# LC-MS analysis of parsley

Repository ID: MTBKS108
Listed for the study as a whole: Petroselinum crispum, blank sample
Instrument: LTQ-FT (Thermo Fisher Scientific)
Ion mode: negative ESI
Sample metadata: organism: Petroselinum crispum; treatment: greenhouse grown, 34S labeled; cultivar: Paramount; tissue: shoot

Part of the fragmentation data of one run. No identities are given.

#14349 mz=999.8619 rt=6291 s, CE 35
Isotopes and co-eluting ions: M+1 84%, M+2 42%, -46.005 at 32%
981.9418 ... 100
982.6693 ... 27
899.9937 ... 20
476.2777 ... 19
911.3988 ... 19
966.2266 ... 18
529.1191 ... 15
827.4824 ... 13
740.0540 ... 13
901.9352 ... 11
713.2590 ... 9
991.9233 ... 9
385.1743 ... 7
697.8647 ... 6
801.4248 ... 6

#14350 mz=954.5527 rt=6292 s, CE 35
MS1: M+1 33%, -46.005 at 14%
937.8677 ... 100
699.5860 ... 97
938.8533 ... 36
700.7018 ... 22

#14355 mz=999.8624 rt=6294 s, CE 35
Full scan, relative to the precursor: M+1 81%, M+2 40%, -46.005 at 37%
981.7053 ... 100
982.7253 ... 61
927.9369 ... 45
805.7942 ... 29
707.4957 ... 27
773.8395 ... 25
955.3179 ... 23
535.0590 ... 20
883.9713 ... 15
956.1163 ... 14

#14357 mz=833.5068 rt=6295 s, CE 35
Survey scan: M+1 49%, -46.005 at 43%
553.4966 ... 100
787.5384 ... 78
789.8193 ... 54
815.8591 ... 45
779.4145 ... 45
788.7807 ... 43
577.4503 ... 43
815.0278 ... 41
578.2397 ... 31
705.1950 ... 26
551.4470 ... 24
563.3793 ... 24
773.5765 ... 23
771.7892 ... 23
816.7731 ... 23
552.7981 ... 23
775.7686 ... 22
817.7960 ... 18
749.7219 ... 18
731.6791 ... 17
631.6846 ... 14
649.4902 ... 13

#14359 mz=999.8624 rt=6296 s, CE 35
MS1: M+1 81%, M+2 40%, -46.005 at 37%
984.0343 ... 100
958.1346 ... 48
879.0131 ... 47
541.8560 ... 46
857.9655 ... 37
959.9268 ... 26
819.8429 ... 25
993.4739 ... 25
921.9836 ... 24
449.2774 ... 21
569.7129 ... 21
593.4552 ... 19
972.1008 ... 18
751.7595 ... 15
613.8851 ... 13
996.3262 ... 13

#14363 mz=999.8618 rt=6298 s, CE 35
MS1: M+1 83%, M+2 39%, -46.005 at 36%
982.4991 ... 100
999.8639 ... 69
956.1437 ... 62
619.1725 ... 34
954.8252 ... 32
936.8094 ... 28
699.3647 ... 18
734.0025 ... 16
925.8168 ... 12
900.9371 ... 10

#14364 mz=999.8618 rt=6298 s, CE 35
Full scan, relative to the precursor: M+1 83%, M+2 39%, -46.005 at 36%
438.8199 ... 100
753.7008 ... 90
983.0381 ... 78
980.8828 ... 62
954.6714 ... 57
928.7504 ... 53
912.9801 ... 50
731.5037 ... 40
674.7400 ... 36
737.8366 ... 36
873.7538 ... 36
957.1487 ... 34
938.7938 ... 24
961.0671 ... 22
982.1960 ... 19
830.7952 ... 19
620.5532 ... 16

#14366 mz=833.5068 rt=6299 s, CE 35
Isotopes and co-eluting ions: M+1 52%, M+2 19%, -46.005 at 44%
553.4388 ... 100
787.6741 ... 90
815.6680 ... 80
814.6844 ... 56
786.9223 ... 48
563.3514 ... 36
779.4468 ... 32
789.6417 ... 26
816.7945 ... 20
773.8136 ... 18
577.5088 ... 17
775.6740 ... 16
774.7313 ... 16
579.3928 ... 14
788.7534 ... 12
578.3866 ... 12
796.3721 ... 12
818.0970 ... 12
760.8588 ... 11
727.9495 ... 11
797.2001 ... 11
539.1414 ... 10

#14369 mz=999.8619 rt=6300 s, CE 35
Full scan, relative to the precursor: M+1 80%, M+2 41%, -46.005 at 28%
983.7371 ... 100
516.4329 ... 82
982.8607 ... 79
956.2573 ... 51
577.3187 ... 50
873.0562 ... 45
746.9697 ... 41
717.8378 ... 34
587.1946 ... 29
947.8176 ... 26
892.6172 ... 23

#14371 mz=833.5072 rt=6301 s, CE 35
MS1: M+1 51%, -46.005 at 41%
787.4873 ... 100
815.7885 ... 59
553.4754 ... 43
773.8030 ... 37
579.2824 ... 34
727.5963 ... 27
578.3260 ... 23
814.6333 ... 23
789.7421 ... 23
817.7225 ... 22
788.7729 ... 19
790.6713 ... 14
771.0476 ... 13
554.5716 ... 13
552.7891 ... 13
563.4822 ... 12
715.6644 ... 12
777.6727 ... 10
796.7587 ... 9
771.8547 ... 9
577.3116 ... 9
745.7067 ... 9

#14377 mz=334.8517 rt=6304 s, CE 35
317.5494 ... 100

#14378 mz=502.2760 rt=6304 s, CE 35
435.4511 ... 100
458.4651 ... 21

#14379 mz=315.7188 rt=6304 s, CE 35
297.4314 ... 100
252.9088 ... 78
287.2133 ... 64
298.2097 ... 39

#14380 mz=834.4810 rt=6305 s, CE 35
788.4710 ... 100
554.3577 ... 12
729.5493 ... 9
819.4756 ... 8
645.5368 ... 6
815.6621 ... 5
720.4609 ... 4
789.8753 ... 4
817.2684 ... 3

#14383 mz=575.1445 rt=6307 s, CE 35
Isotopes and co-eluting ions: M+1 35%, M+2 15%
531.1656 ... 100
530.5627 ... 25
501.1710 ... 22
519.2344 ... 7
457.3589 ... 4
487.1345 ... 2

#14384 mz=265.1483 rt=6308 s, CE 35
96.9391 ... 100
220.8281 ... 16
246.8444 ... 14
251.1770 ... 3
256.9676 ... 3

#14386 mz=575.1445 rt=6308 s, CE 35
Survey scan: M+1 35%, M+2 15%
531.0781 ... 100
532.1100 ... 41
501.1402 ... 14
502.2103 ... 7
519.0513 ... 6
520.1640 ... 3
486.9655 ... 2
457.3787 ... 2

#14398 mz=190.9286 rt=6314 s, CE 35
146.8698 ... 100

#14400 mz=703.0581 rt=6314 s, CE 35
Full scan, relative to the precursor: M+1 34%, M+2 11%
617.1135 ... 100
659.0558 ... 28
634.9092 ... 17
656.5032 ... 4
685.0237 ... 2
679.7547 ... 2
612.4258 ... 2
657.7746 ... 2

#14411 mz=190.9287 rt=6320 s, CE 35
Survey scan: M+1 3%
146.9063 ... 100

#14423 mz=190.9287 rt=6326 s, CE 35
146.8339 ... 100
175.2397 ... 20
109.0325 ... 13
86.8194 ... 9

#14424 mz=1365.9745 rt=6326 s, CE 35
1205.6158 ... 100
